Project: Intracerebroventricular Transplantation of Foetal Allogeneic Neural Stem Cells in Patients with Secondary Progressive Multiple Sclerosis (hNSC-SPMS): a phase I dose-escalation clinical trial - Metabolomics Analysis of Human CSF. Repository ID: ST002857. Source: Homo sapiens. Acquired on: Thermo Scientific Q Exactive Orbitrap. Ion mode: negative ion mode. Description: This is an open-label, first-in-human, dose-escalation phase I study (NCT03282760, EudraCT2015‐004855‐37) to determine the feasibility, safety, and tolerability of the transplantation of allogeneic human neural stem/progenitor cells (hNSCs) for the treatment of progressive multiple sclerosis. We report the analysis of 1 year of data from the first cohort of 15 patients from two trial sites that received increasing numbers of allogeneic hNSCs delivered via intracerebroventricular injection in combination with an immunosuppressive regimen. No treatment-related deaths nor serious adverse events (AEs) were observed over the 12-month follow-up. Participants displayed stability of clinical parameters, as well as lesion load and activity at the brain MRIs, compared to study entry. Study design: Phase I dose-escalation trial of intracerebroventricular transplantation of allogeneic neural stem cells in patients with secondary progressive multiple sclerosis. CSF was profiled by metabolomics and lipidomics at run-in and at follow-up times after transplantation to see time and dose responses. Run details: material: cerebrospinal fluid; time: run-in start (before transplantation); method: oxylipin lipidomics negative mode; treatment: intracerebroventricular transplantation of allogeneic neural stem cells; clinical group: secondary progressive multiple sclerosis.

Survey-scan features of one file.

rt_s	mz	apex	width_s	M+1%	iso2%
34	203.0043	2.4e5	4	-	-
34	457.8744	8.4e4	4	-	-
34	606.0385	6.4e4	6	57	-
34	412.8760	6.3e4	3	-	-
34	452.9478	5.4e4	3	-	-
34	427.9330	5.4e4	3	-	-
34	175.9679	4.8e4	4	-	-
34	625.1869	4.5e4	2	-	-
34	540.9142	4.4e4	2	-	-
34	382.9240	4.1e4	2	-	-
34	455.9291	3.0e4	2	-	-
35	343.8937	1.1e5	2	-	-
35	232.9232	1.0e5	4	-	-
35	232.9314	8.6e4	1	-	-
35	356.9243	7.3e4	4	-	-
35	285.0078	7.1e4	2	-	-
35	523.9169	5.2e4	2	-	-
35	239.1148	4.1e4	2	-	-
35	352.9122	1.9e5	1	-	-
35	411.8810	1.7e5	2	-	-
35	242.9434	1.6e5	1	-	-
35	292.9745	1.5e5	2	-	-
35	440.8837	1.2e5	1	-	-
35	284.9248	1.0e5	1	-	-
35	360.9618	8.6e4	1	-	-
35	428.9485	7.9e4	2	-	-
35	338.9797	7.6e4	2	-	-
35	131.0814	5.5e4	2	-	-
35	173.0298	5.4e4	5	-	-
35	352.9953	4.6e4	2	-	-
35	680.0572	3.9e4	5	-	-
35	748.8706	2.5e5	2	45	40
35	365.8880	2.2e5	2	-	-
35	329.9017	1.8e5	2	-	-
35	378.9182	1.5e5	2	-	-
35	462.8782	1.5e5	2	-	-
35	258.9158	1.5e5	2	-	-
35	406.9672	1.4e5	2	-	-
35	433.8752	1.3e5	2	-	-
35	297.9006	1.2e5	2	-	-
35	501.8632	1.1e5	2	-	-
35	328.9039	9.9e4	2	-	-
35	446.9053	9.6e4	2	-	-
35	310.9310	9.5e4	2	-	-
35	322.9139	9.4e4	2	-	-
35	261.9141	9.0e4	2	-	-
35	464.8782	8.4e4	2	-	-
35	420.9828	7.3e4	2	-	-
35	342.8727	6.9e4	2	-	-
35	410.8600	6.0e4	1	-	-
35	171.0014	6.0e4	2	-	-
35	533.8644	5.8e4	2	-	-
35	336.9419	5.1e4	2	-	-
35	374.9772	4.7e4	1	-	-
35	142.9950	4.5e4	2	-	-
36	292.9869	2.8e5	3	-	-
36	326.9033	2.7e5	2	-	-
36	254.9168	1.7e5	3	-	-
36	396.8910	1.6e5	2	-	-
36	530.8655	1.2e5	2	-	-
36	598.8530	1.1e5	2	-	-
36	666.8404	1.1e5	2	-	-
36	569.8492	9.3e4	2	-	-
36	465.8761	9.0e4	2	-	-
36	526.8645	7.7e4	2	-	-
36	734.8284	7.5e4	2	-	-
36	730.8286	6.3e4	1	-	-
36	398.8863	6.1e4	2	-	-
36	358.9588	5.7e4	2	-	-
36	371.9011	5.5e4	2	-	-
36	129.9746	5.5e4	2	-	-
36	390.9027	5.1e4	2	-	-
36	532.8681	4.9e4	5	-	-
36	110.0234	3.9e4	2	-	-
36	278.9710	3.7e4	2	-	-
36	390.0768	3.6e4	2	-	-
36	155.0452	2.9e4	2	-	-
36	360.9741	3.0e5	2	-	-
36	171.0265	2.6e5	2	-	-
36	564.9375	2.5e5	2	-	-
36	632.9254	2.5e5	2	-	-
36	428.9616	2.5e5	2	-	-
36	704.8776	2.3e5	2	-	-
36	700.9129	1.5e5	2	-	-
36	768.8994	1.4e5	1	-	-
36	145.0972	1.2e5	3	-	-
36	718.8540	1.2e5	2	-	-
36	254.9263	1.1e5	2	-	-
36	582.1416	1.1e5	37	-	-
36	224.9990	9.9e4	3	-	-
36	600.8545	7.3e4	1	-	-
36	249.3710	7.1e4	1	-	-
36	304.9480	6.5e4	1	-	-
36	594.8536	6.3e4	2	-	-
36	668.8410	5.9e4	1	-	-
36	737.8273	5.6e4	1	-	-
36	330.8992	5.4e4	1	-	-
36	439.8882	4.9e4	1	-	-
36	290.9715	4.8e4	1	-	-
36	274.8854	4.6e4	1	-	-
36	445.0544	4.2e4	1	-	-
36	496.9500	2.7e5	2	-	-
36	213.0850	1.5e5	2	-	-
36	322.9043	1.1e5	2	-	-
36	553.0236	1.1e5	1	-	-
36	417.0481	1.0e5	2	-	-
36	688.9983	1.0e5	1	-	-
36	714.9270	9.7e4	1	-	-
36	173.1035	8.6e4	3	-	-
36	756.9853	8.5e4	1	-	-
36	349.0608	7.5e4	2	-	-
36	390.8908	6.6e4	2	-	-
36	458.8770	6.4e4	2	-	-
36	659.8912	5.0e4	2	-	-
36	630.9089	3.8e4	1	-	-
37	332.9219	1.6e5	1	-	-
37	224.0314	8.1e4	6	-	-
37	674.7291	2.9e5	1	-	-
37	734.6849	2.5e5	1	-	-
37	186.9287	1.7e5	4	-	-
38	344.8802	2.9e5	2	-	-
38	334.8516	2.8e5	3	-	-
38	332.8546	2.6e5	2	-	-
38	664.7005	2.5e5	1	-	-
38	244.8879	2.1e5	2	-	-
38	774.5819	1.9e5	1	-	-
38	176.8998	1.9e5	3	-	-
38	426.8305	1.9e5	1	-	-
38	772.5869	1.3e5	1	-	-
38	302.8466	1.2e5	1	-	-
38	340.9165	2.9e5	2	-	-
38	654.6714	2.7e5	2	-	-
38	714.6275	2.6e5	2	-	-
38	264.8670	2.5e5	4	-	-
38	236.8561	2.4e5	4	-	-
38	292.8527	2.2e5	2	-	-
38	282.9580	2.0e5	2	-	-
38	594.6721	2.0e5	2	-	-
38	342.9134	1.9e5	2	-	-
38	292.8180	1.9e5	8	-	-
38	164.9085	1.8e5	4	-	-
38	270.9800	1.7e5	2	-	-
38	718.6206	1.6e5	1	-	-
38	294.8147	1.6e5	4	-	-
38	604.6539	1.6e5	2	-	-
38	400.8719	1.5e5	2	-	-
38	398.8750	1.4e5	2	-	-
38	361.0114	1.4e5	2	-	-
38	408.9040	1.2e5	1	-	-
38	708.5920	3.1e5	2	-	-
38	660.6620	3.0e5	2	-	-
38	476.7571	2.9e5	2	-	-
38	206.9078	2.8e5	4	-	-
38	272.9292	2.8e5	2	-	-
38	390.8435	2.6e5	6	-	-
38	264.9273	2.5e5	3	-	-
38	644.6426	2.3e5	2	-	-
38	274.9263	2.2e5	2	-	-
38	208.9049	2.1e5	4	-	-
38	764.5544	2.0e5	2	-	-
38	213.0488	2.0e5	2	-	-
38	260.9635	2.0e5	3	-	-
38	322.8255	1.7e5	2	-	-
38	468.7253	1.7e5	2	-	-
38	350.8112	1.7e5	2	-	-
38	776.5802	1.7e5	1	-	-
38	326.8199	1.6e5	2	-	-
38	766.5515	1.5e5	2	-	-
38	606.6514	1.3e5	2	-	-
38	458.8308	1.2e5	1	-	-
38	536.7124	1.0e5	1	-	-
39	156.9982	3.0e5	3	-	-
39	266.8641	2.9e5	4	-	-
39	526.6839	2.7e5	4	-	-
39	634.6132	2.5e5	3	-	-
39	408.7698	2.4e5	3	-	-
39	594.6253	2.2e5	3	-	-
39	598.6205	2.0e5	3	-	-
39	536.6663	1.8e5	4	-	-
39	622.6774	1.1e5	1	-	-
39	352.7735	1.1e5	2	-	-
39	324.8227	2.8e5	4	-	-
39	120.9535	2.7e5	5	-	-
39	754.5254	2.6e5	2	-	-
39	596.6222	2.4e5	6	-	-
39	700.5596	2.3e5	6	-	-
39	478.7073	2.3e5	3	-	-
39	388.8463	2.1e5	7	-	-
39	480.7047	1.8e5	4	-	-
39	154.0611	1.6e5	15	-	-
39	652.6295	1.6e5	2	-	-
39	662.5730	1.5e5	2	-	-
39	586.6411	1.5e5	2	-	-
39	742.5013	1.3e5	2	-	-
39	284.8208	1.2e5	3	-	-
39	122.9507	1.2e5	2	-	-
39	256.8352	3.0e5	5	-	-
39	294.8036	3.0e5	6	-	-
39	376.8961	2.9e5	7	-	-
39	269.2615	2.8e5	2	-	-
39	748.4916	2.4e5	5	-	-
39	658.5561	2.2e5	4	-	-
39	756.5224	2.2e5	4	-	-
39	400.7381	2.0e5	5	-	-
39	271.2642	1.8e5	2	-	-
39	663.5715	1.7e5	2	-	-
39	267.2595	1.6e5	2	-	-
39	412.7178	1.6e5	5	-	-
39	508.7573	1.6e5	6	-	-
39	296.8008	1.5e5	6	-	-
39	566.7162	1.4e5	2	-	-
39	604.6137	1.3e5	2	-	-
39	268.8612	1.1e5	3	-	-
40	526.6374	3.1e5	5	-	-
40	744.4981	2.9e5	5	-	-
40	634.5690	2.6e5	5	-	-
40	252.9013	2.5e5	5	-	-
40	622.5658	2.4e5	4	-	-
40	194.9724	2.3e5	6	-	-
40	518.6521	2.2e5	6	-	-
40	215.3618	2.2e5	2	-	-
40	659.5557	2.1e5	3	-	-
40	592.5871	2.0e5	5	-	-
40	600.5974	1.9e5	5	-	-
40	254.8984	1.9e5	5	-	-
40	258.8324	1.9e5	6	-	-
40	670.6848	1.8e5	8	-	-
40	590.5892	1.8e5	4	-	-
40	466.6818	1.6e5	4	-	-
40	460.6936	1.6e5	4	-	-
40	646.5527	1.6e5	2	-	-
40	614.7219	1.6e5	7	-	-
40	704.5107	1.5e5	3	-	-
40	262.9761	1.4e5	6	-	-
40	530.6313	3.1e5	5	-	-
40	594.5848	3.1e5	4	-	-
40	595.5834	3.0e5	4	-	-
40	314.7941	2.9e5	6	-	-
40	657.5587	2.8e5	3	-	-
40	624.5628	2.8e5	4	-	-
40	593.5859	2.6e5	4	-	-
40	292.8067	2.2e5	6	-	-
40	472.6731	2.2e5	6	-	-
40	268.3431	1.8e5	4	-	-
40	380.8903	1.8e5	5	-	-
40	558.6837	1.7e5	5	-	-
40	597.5805	1.7e5	4	-	-
40	732.5595	1.5e5	4	-	-
40	582.5999	1.5e5	3	-	-
40	713.4980	1.4e5	2	-	-
40	663.5261	1.1e5	2	-	-
40	588.5913	3.1e5	6	-	-
40	625.5615	2.8e5	5	-	-
40	378.8934	2.8e5	7	-	-
40	434.8548	2.7e5	5	-	-
40	655.5387	2.4e5	4	-	-
40	770.4601	2.4e5	3	64	-
40	492.8136	2.3e5	5	-	-
40	254.8380	2.2e5	6	-	-
40	739.4848	1.8e5	2	-	-
40	712.4999	1.8e5	2	-	-
40	645.5321	1.7e5	4	-	-
40	224.8188	1.6e5	3	-	-
40	244.8694	1.5e5	4	-	-
40	661.5295	1.5e5	2	-	-
40	672.6808	1.2e5	5	-	-
40	496.8078	2.9e5	6	-	-
40	638.5180	2.7e5	4	-	-
40	316.7910	2.5e5	6	-	-
40	596.5821	2.4e5	5	-	-
40	318.9376	2.4e5	6	-	-
40	260.9793	2.3e5	6	-	-
40	226.8158	2.3e5	4	-	-
40	681.5247	2.0e5	4	-	-
40	423.0738	1.9e5	5	-	-
40	599.5549	1.9e5	4	-	-
40	593.5645	1.9e5	4	-	-
40	662.5284	1.6e5	3	-	-
40	575.1063	1.6e5	7	-	-
40	110.8976	1.6e5	3	-	-
40	392.7066	1.6e5	5	-	-
40	550.7719	1.4e5	2	-	-
40	146.0641	1.4e5	3	-	-
41	246.8062	3.0e5	4	-	-
41	672.5146	2.9e5	4	-	-
41	112.9218	2.9e5	5	-	-
41	632.5282	2.8e5	4	-	-
41	404.6863	2.5e5	4	-	-
41	501.0866	2.4e5	7	-	-
41	683.5208	2.2e5	4	-	-
41	108.9006	2.2e5	4	-	-
41	733.4690	1.9e5	4	-	-
41	624.7367	1.9e5	4	-	-
41	721.1473	1.6e5	4	-	-
41	630.5329	1.6e5	4	-	-
41	769.4611	1.5e5	3	-	-
41	334.7477	1.4e5	2	-	-
41	524.6405	1.4e5	3	-	-
41	262.7841	1.2e5	2	-	-
41	684.4947	3.1e5	4	44	80
41	582.5565	3.1e5	5	-	-
41	187.0371	2.7e5	6	-	-
41	627.5356	2.5e5	4	-	-
41	320.9346	2.5e5	7	-	-
41	340.7364	2.5e5	4	-	-
41	624.5836	2.5e5	6	-	-
41	692.5274	2.1e5	5	-	-
41	244.8093	1.8e5	3	-	-
41	410.7208	1.5e5	5	-	-
41	754.4347	1.4e5	4	-	-
41	730.6393	1.2e5	6	-	-
41	772.4314	1.1e5	2	-	-
41	588.5716	3.1e5	6	-	-
41	201.0339	3.0e5	6	-	-
41	696.4765	2.8e5	4	-	-
41	763.4466	2.6e5	4	-	-
41	655.5157	2.4e5	4	-	-
41	708.4813	2.3e5	4	-	-
41	651.5462	2.3e5	3	-	-
41	690.4856	2.3e5	4	-	-
41	739.4561	2.2e5	4	-	-
41	741.4809	2.1e5	3	-	-
41	775.4280	2.1e5	3	-	-
41	629.5327	2.1e5	4	-	-
41	644.5534	2.1e5	4	-	-
41	711.5026	2.0e5	3	-	-
41	596.5586	2.0e5	3	-	-
41	306.7623	2.0e5	4	-	-
41	248.8034	1.9e5	5	-	-
41	654.5170	1.9e5	5	-	-
41	346.7275	1.7e5	4	-	-
41	719.1496	1.6e5	7	-	-
41	156.8945	1.6e5	8	-	-
41	524.5973	1.3e5	5	-	-
41	303.0832	1.1e5	4	-	-
42	707.4851	3.0e5	4	-	-
42	598.5561	3.0e5	4	-	-
42	456.6544	2.9e5	4	-	-
42	628.5370	2.9e5	5	-	-
42	219.0449	2.8e5	7	-	-
42	656.5143	2.5e5	4	-	-
42	222.9987	2.4e5	6	-	-
42	612.7258	2.2e5	9	-	-
42	186.9406	2.1e5	4	-	-
42	597.5581	1.8e5	4	-	-
42	698.4738	1.7e5	3	-	-
42	312.7970	1.5e5	5	-	-
42	773.4284	1.5e5	4	-	-
42	728.6421	1.4e5	5	-	-
42	185.9807	1.4e5	6	-	-
42	163.0239	1.2e5	9	-	-
42	514.6131	2.8e5	4	-	-
42	554.7663	2.7e5	6	-	-
42	614.6459	2.7e5	6	-	-
42	464.6419	2.5e5	4	-	-
42	398.6947	2.5e5	4	-	-
42	144.9537	2.4e5	4	-	-
42	304.7650	2.4e5	4	-	-
42	706.4839	2.4e5	6	-	-
42	705.4884	2.0e5	5	-	-
42	126.9039	2.0e5	3	-	-
42	672.6036	1.8e5	6	-	-
42	248.9782	1.8e5	4	-	-
42	642.5554	1.7e5	4	-	-
42	623.5418	1.7e5	3	-	-
42	436.7760	1.6e5	4	-	-
42	674.6002	1.6e5	6	-	-
42	368.8611	1.5e5	4	-	-
42	494.7343	1.5e5	4	-	-
42	682.5442	1.4e5	3	-	-
42	745.4484	1.4e5	3	-	-
42	336.8348	1.3e5	3	-	-
42	570.5754	1.3e5	3	-	-
42	556.6872	3.1e5	5	-	-
42	554.6903	2.7e5	5	-	-
42	612.6489	2.2e5	5	-	-
42	272.9915	2.0e5	8	-	-
42	587.5735	1.9e5	4	-	-
42	382.1003	1.9e5	3	-	-
42	742.4516	1.9e5	4	-	-
42	752.4368	1.9e5	4	-	-
42	744.4492	1.7e5	6	-	-
42	247.0436	1.6e5	3	-	-
42	208.9851	1.5e5	4	-	-
42	564.7191	1.5e5	6	-	-
42	774.4280	1.5e5	3	-	-
43	438.7732	3.0e5	5	-	-
43	438.8490	2.6e5	6	-	-
43	160.9977	2.6e5	5	-	-
43	185.9931	2.6e5	5	-	-
43	279.0389	2.0e5	7	-	-
43	709.4804	2.0e5	4	-	-
43	561.5894	1.6e5	6	-	-
43	256.0594	1.5e5	5	-	-
43	366.8641	1.5e5	3	-	-
43	205.0348	1.3e5	4	-	-
43	243.0620	3.1e5	8	-	-
43	149.0444	1.8e5	8	-	-
43	145.0132	1.7e5	3	-	-
43	151.0250	1.7e5	7	-	-
